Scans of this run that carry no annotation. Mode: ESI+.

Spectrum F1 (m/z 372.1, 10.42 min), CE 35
110.7/12  128.9/33  129.9/42  137.1/11  147.2/30  148.1/11  156.9/23  183.0/26  240.7/21  241.8/16  243.8/25  251.0/3  259.1/59  260.1/75  273.1/5  308.9/13  312.9/15  325.9/20  327.1/36  337.2/19  340.1/2  354.8/100

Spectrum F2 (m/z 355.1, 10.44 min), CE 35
145.0/2  162.9/100

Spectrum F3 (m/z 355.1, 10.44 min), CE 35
144.9/1  146.0/1  162.9/80  163.9/100

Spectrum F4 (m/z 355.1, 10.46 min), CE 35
144.9/2  163.0/100

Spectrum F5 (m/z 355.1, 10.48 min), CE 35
144.9/2  146.0/2  163.0/87  163.9/100  311.1/1  338.1/2

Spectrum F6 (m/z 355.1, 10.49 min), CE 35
144.9/2  162.9/100

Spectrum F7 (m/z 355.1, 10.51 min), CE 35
145.0/2  146.0/1  162.9/85  163.9/100  175.0/1  311.0/2  338.3/2

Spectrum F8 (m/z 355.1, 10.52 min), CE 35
144.9/2  162.9/100  174.9/2  175.9/1

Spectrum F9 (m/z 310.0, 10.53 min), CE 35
113.9/5  174.6/1  177.0/2  179.9/1  202.0/5  203.8/7  208.0/3  208.8/3  211.0/1  239.9/2  241.9/1  244.0/13  245.1/2  246.0/32  247.1/5  265.2/2  267.9/35  268.9/1  281.9/100  292.1/7  309.9/69

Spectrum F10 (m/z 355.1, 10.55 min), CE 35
145.0/2  162.9/100  174.9/5  175.9/3

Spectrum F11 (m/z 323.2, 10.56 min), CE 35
126.0/2  127.0/2  129.0/5  130.0/5  143.0/1  145.0/2  146.0/2  147.1/5  148.1/3  173.0/3  174.0/2  176.9/70  177.9/100  260.1/4  260.9/26  277.1/1  278.0/12  279.0/2  282.2/1  288.9/1  306.0/44  307.1/1

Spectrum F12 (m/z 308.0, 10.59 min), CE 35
175.0/3  179.0/3  180.1/2  201.9/14  207.9/5  209.1/4  222.8/2  238.0/2  239.9/2  243.9/58  245.0/7  262.0/2  265.8/43  266.9/2  272.1/2  279.9/100  281.0/4  290.0/12  291.0/3  299.0/2  303.2/2  307.9/73

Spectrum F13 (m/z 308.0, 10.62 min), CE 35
96.9/1  151.9/1  174.8/1  179.0/5  180.1/3  201.9/18  208.0/4  209.0/5  243.9/58  245.0/9  262.4/2  263.2/3  265.8/37  266.9/2  272.0/1  273.0/2  279.9/100  281.1/2  289.3/3  290.1/8  291.0/5  308.0/72

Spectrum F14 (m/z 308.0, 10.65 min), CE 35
174.8/2  179.1/5  179.9/2  201.9/17  207.9/4  209.0/3  238.1/2  240.0/1  243.9/57  245.0/9  261.9/2  262.8/1  265.9/44  267.0/3  272.2/2  280.0/100  287.7/1  289.4/3  290.2/8  291.1/3  298.7/8  307.9/76

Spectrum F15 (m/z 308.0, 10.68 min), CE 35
164.1/1  174.9/3  178.9/2  180.0/3  195.1/1  201.9/15  207.9/4  209.0/8  223.0/1  244.0/53  244.9/6  249.2/1  263.0/1  265.9/39  279.9/100  280.9/3  289.6/4  290.2/7  291.1/3  298.7/3  303.3/2  307.9/76

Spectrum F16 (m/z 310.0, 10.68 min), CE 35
114.0/5  174.8/1  177.0/2  202.0/5  203.9/9  208.0/2  209.0/2  211.0/1  244.0/19  245.3/7  246.0/36  246.9/3  263.9/2  264.9/1  267.9/37  269.0/1  274.0/2  275.0/1  281.9/100  291.9/9  293.1/1  309.9/63

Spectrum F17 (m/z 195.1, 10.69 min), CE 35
133.0/1  154.0/1  167.1/1  177.0/4  195.0/100

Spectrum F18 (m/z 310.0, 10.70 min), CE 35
113.9/5  176.9/3  180.0/3  201.9/5  203.3/1  204.0/10  208.0/4  208.9/4  224.9/2  240.1/2  244.0/17  244.9/2  245.9/32  247.0/4  265.1/2  267.8/42  268.9/2  282.0/100  292.0/7  293.2/2  303.5/2  309.9/64

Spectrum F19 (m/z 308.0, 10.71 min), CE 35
174.8/2  178.9/4  180.1/3  201.9/17  207.9/3  209.0/4  222.9/3  243.9/67  244.9/10  262.2/3  263.1/2  265.8/40  266.8/2  271.8/1  272.8/3  279.8/100  280.9/4  290.0/16  291.0/6  298.8/2  307.9/77

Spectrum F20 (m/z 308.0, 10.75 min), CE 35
174.9/4  178.9/3  180.0/1  201.9/18  208.1/5  209.0/6  233.1/1  238.0/2  239.9/1  243.9/56  245.0/9  262.0/3  262.9/2  265.9/42  271.6/1  272.7/2  278.2/1  279.9/100  281.0/2  289.9/11  290.9/4  308.0/68

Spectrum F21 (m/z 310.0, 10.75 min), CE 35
113.9/4  176.9/2  201.8/4  203.9/9  208.1/2  209.0/4  210.0/2  211.1/2  239.8/1  243.9/18  245.2/6  246.0/34  247.0/3  264.0/1  267.8/38  268.9/3  281.8/100  283.1/1  291.5/2  292.2/7  293.1/2  309.9/67

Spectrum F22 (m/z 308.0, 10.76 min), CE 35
174.8/5  178.9/3  180.1/2  201.9/21  208.1/4  209.1/6  237.9/1  243.9/74  244.9/11  262.2/4  263.1/3  265.8/51  266.9/1  272.1/3  273.0/2  279.9/100  280.9/3  289.4/4  290.2/11  291.2/4  298.7/4  307.9/85

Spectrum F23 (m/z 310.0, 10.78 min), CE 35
114.0/5  174.7/1  177.0/3  202.0/3  203.9/9  208.0/4  209.0/2  211.1/2  243.9/18  245.3/3  245.9/32  246.9/4  265.0/2  267.8/38  268.8/1  274.0/2  281.9/100  282.8/1  292.1/11  293.1/3  304.9/1  309.9/64

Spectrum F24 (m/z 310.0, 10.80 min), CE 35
114.0/5  174.9/2  179.9/2  202.0/6  203.8/8  208.0/4  209.0/3  209.9/2  211.1/2  225.0/2  244.0/16  245.9/42  247.1/4  264.0/2  265.0/3  267.9/41  268.8/3  281.9/100  283.0/2  292.0/10  293.1/3  309.9/75

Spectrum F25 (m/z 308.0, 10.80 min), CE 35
175.0/4  179.0/2  180.0/2  201.9/14  208.0/6  209.0/4  238.0/2  243.9/53  245.0/7  262.0/5  262.8/2  265.8/47  271.9/2  273.0/3  277.2/2  278.2/2  279.9/100  281.1/2  290.0/10  291.0/4  298.9/2  308.0/73

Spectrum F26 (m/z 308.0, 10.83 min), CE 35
174.9/4  179.0/3  180.0/3  201.9/16  208.0/5  209.0/3  216.0/3  222.9/2  238.0/1  243.9/69  245.0/9  254.9/1  262.0/9  265.9/51  266.9/2  272.9/2  277.5/2  279.9/100  280.9/3  290.0/10  291.0/4  308.0/81

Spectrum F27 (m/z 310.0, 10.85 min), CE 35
113.9/5  176.8/2  180.0/1  201.9/6  203.9/9  208.0/4  209.2/3  243.9/20  245.3/6  246.0/30  247.1/4  264.0/2  265.1/2  267.9/36  269.0/2  273.9/1  274.9/1  281.8/100  282.9/1  292.1/7  293.1/3  309.9/65

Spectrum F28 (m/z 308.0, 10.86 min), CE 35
174.8/5  178.9/2  179.9/1  201.9/15  207.9/3  209.0/4  216.0/1  238.0/1  243.9/53  245.0/9  262.0/17  263.1/1  265.9/44  273.0/2  278.2/2  279.9/100  281.0/2  289.9/10  290.5/2  291.1/4  298.7/3  307.9/70

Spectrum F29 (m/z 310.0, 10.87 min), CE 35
114.0/5  177.0/2  202.0/5  203.8/8  208.1/2  209.0/2  210.0/1  240.0/1  243.9/18  245.2/4  245.9/32  247.0/6  264.0/1  265.0/3  267.9/36  269.0/1  273.8/2  275.1/1  281.9/100  292.0/10  293.1/4  310.0/66

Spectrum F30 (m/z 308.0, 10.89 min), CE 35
106.0/1  174.9/4  178.9/3  180.0/2  201.9/15  208.1/5  209.0/5  216.0/1  243.9/58  244.9/7  247.8/2  262.1/17  265.8/37  266.9/1  272.1/1  278.2/1  280.0/100  281.1/1  290.1/13  291.0/6  307.9/67

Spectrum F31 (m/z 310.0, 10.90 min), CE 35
113.9/5  176.8/1  196.7/1  202.0/5  203.8/8  208.1/3  209.0/3  209.9/1  211.0/2  244.0/18  245.9/36  247.0/6  251.9/1  264.0/2  265.1/3  267.9/40  268.9/2  275.2/1  281.9/100  292.1/7  293.1/3  310.0/66

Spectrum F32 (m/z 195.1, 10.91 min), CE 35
133.0/1  167.0/1  177.1/3  195.0/100

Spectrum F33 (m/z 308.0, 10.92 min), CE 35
130.0/1  175.0/3  179.0/2  201.9/16  207.9/3  209.1/5  210.0/1  222.8/1  237.9/1  243.9/59  244.9/8  262.0/22  262.9/2  265.8/36  266.8/2  272.0/2  272.9/2  279.9/100  290.0/10  291.0/5  298.9/1  307.9/68

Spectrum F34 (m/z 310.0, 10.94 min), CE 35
113.9/6  176.8/3  201.9/4  203.9/13  207.9/4  209.0/3  211.1/2  224.8/2  239.6/1  242.0/1  243.9/21  245.0/2  246.0/38  247.1/4  252.1/1  264.1/1  265.1/2  267.8/39  282.0/100  291.9/7  292.8/3  309.9/69

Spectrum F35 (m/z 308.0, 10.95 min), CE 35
105.9/1  129.9/1  174.9/4  178.9/2  180.1/1  201.9/17  208.1/4  209.0/5  237.7/1  240.0/2  243.9/65  245.0/7  262.0/29  263.0/3  265.8/42  272.1/1  273.0/2  279.9/100  280.9/1  290.0/11  290.9/4  307.9/79

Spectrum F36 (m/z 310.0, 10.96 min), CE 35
113.8/4  174.9/1  201.9/3  204.0/8  208.2/3  209.2/2  210.2/1  243.9/17  245.8/36  247.0/4  264.0/3  265.0/4  267.8/38  281.9/100  282.9/2  292.1/7  293.2/1  310.0/65

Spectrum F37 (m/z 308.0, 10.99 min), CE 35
174.9/2  179.0/2  180.1/2  195.0/2  202.0/19  208.0/6  208.9/6  214.0/1  238.0/2  240.0/1  243.9/55  245.0/10  262.0/31  263.0/1  265.8/42  266.9/2  273.0/3  279.9/100  281.0/3  290.0/13  291.1/3  307.9/76

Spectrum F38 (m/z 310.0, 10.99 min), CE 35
113.9/5  174.8/1  176.9/2  201.9/3  204.0/8  208.0/3  209.1/4  210.0/3  211.0/2  240.0/2  243.9/17  245.2/6  245.9/32  247.0/4  264.1/2  267.8/44  269.0/3  281.9/100  282.9/2  291.5/1  292.1/8  309.9/78

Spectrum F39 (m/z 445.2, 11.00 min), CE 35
145.0/2  163.0/2  217.0/2  241.1/2  258.9/8  266.1/8  276.8/5  294.9/37  296.0/4  313.2/3  428.1/100

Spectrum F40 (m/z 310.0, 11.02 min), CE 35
114.0/6  175.0/1  201.9/5  203.9/11  208.0/2  209.0/2  209.9/2  239.9/1  244.0/17  245.9/36  246.8/6  252.2/1  264.1/1  265.1/3  267.9/35  269.0/2  274.0/1  281.9/100  291.4/1  292.1/6  310.0/65

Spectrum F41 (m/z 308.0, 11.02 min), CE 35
174.8/2  178.9/2  180.1/4  187.5/1  201.9/18  208.1/3  209.0/5  233.2/1  243.9/59  244.9/10  249.1/1  262.0/31  263.0/2  265.9/45  266.9/1  272.9/3  279.8/100  280.9/4  289.5/3  290.1/10  291.1/5  308.0/75

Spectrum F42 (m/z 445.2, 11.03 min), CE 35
144.9/1  162.9/3  217.0/2  241.0/2  259.0/7  266.1/8  276.9/5  294.9/41  296.0/3  313.0/3  428.0/100

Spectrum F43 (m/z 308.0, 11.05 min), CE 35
174.8/2  178.9/3  180.0/1  201.9/16  208.0/5  209.0/4  223.0/2  237.8/1  244.0/57  245.0/9  262.0/24  263.0/1  265.9/40  267.0/1  272.3/1  273.1/2  279.9/100  289.9/11  291.0/7  307.9/79

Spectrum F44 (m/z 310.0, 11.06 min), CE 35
113.9/4  174.9/1  176.9/3  201.9/5  203.8/10  208.0/2  209.0/2  209.9/3  216.0/1  244.0/16  245.2/4  245.9/33  247.1/5  250.0/1  264.1/1  267.8/43  269.0/2  274.1/1  281.9/100  291.9/7  310.0/73

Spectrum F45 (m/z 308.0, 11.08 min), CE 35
96.9/1  162.9/1  175.0/3  178.9/3  180.0/2  202.0/19  208.1/4  209.1/5  223.0/1  238.0/1  243.9/58  245.0/11  262.0/18  262.7/1  265.9/47  266.9/1  272.9/2  279.9/100  281.1/3  289.9/9  291.1/6  308.0/69

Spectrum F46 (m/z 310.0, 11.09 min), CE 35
113.9/5  174.8/2  176.8/2  202.0/4  203.2/2  203.9/9  208.0/4  209.0/2  210.1/2  211.0/2  241.9/1  244.0/19  245.1/4  245.9/32  247.0/5  267.9/43  269.0/3  282.0/100  283.0/2  292.0/6  293.0/2  309.9/65

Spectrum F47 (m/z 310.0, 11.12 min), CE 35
113.9/4  174.9/2  177.0/3  201.9/5  203.8/12  208.0/2  209.0/3  210.0/1  211.1/2  225.0/2  243.9/17  245.2/3  246.0/33  246.9/4  264.0/3  265.1/3  267.9/36  269.0/3  281.9/100  292.1/9  293.1/2  310.0/68

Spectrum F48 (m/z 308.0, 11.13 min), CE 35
174.9/2  179.0/1  180.0/1  201.9/17  208.1/5  209.0/5  222.9/2  233.9/1  238.0/2  244.0/56  244.9/8  261.9/10  262.9/2  265.8/43  267.0/1  272.3/1  279.9/100  280.8/3  290.0/13  291.0/3  307.9/74

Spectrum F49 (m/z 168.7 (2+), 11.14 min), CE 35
57.8/1  160.1/100  279.2/5

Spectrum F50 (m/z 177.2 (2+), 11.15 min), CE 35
144.9/2  151.1/14  168.5/100  177.0/5  203.1/17

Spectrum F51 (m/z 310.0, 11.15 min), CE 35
114.0/5  174.9/2  179.8/1  202.0/5  204.0/8  208.3/3  209.1/3  210.1/3  211.1/2  241.8/2  243.9/20  245.0/3  246.0/34  247.1/4  264.1/2  265.1/3  267.9/35  269.0/2  281.9/100  282.9/2  292.1/10  309.9/70

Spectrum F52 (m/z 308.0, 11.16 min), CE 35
163.1/3  174.9/3  180.1/1  202.0/19  208.0/6  209.0/4  223.0/1  243.9/60  245.0/9  248.0/2  262.1/4  263.0/2  265.8/47  266.9/2  272.1/2  280.0/100  280.9/1  289.5/2  290.1/10  291.2/2  299.8/2  308.0/72

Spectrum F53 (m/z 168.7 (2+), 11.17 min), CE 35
57.8/1  160.2/100  279.1/5

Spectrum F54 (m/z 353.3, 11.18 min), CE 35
111.9/15  129.0/40  203.2/6  207.2/11  208.1/15  279.2/100  280.1/2  335.2/32  336.2/13

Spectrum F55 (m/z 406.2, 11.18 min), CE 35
191.0/1  209.0/3  227.0/100  387.9/1  388.7/6

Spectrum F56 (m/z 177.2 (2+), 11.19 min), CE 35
144.9/1  151.0/12  168.6/100  176.9/4  203.1/16

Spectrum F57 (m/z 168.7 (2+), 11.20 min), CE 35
57.9/2  160.2/100  279.2/6

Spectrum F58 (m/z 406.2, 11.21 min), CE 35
191.1/1  209.0/3  226.9/100  388.8/4

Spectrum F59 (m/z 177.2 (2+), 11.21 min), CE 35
144.9/2  151.0/13  168.5/100  177.0/5  203.1/17

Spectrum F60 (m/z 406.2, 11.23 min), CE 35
191.1/1  209.1/3  227.0/100  388.0/1  388.8/4

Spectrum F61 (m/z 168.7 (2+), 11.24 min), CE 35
57.9/2  160.2/100  279.1/5

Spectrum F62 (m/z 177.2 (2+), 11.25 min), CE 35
145.0/2  151.0/13  168.6/100  176.9/5  203.1/17

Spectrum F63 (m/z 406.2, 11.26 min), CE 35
191.1/2  209.0/3  227.0/100  388.0/1  388.7/4

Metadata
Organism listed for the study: Solanum lycopersicum
Acquired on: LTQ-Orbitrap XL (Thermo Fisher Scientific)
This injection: organism: Solanum lycopersicum; dev stage: stage 2 fruit; tissue: fruit; isolate: KTP001
Study: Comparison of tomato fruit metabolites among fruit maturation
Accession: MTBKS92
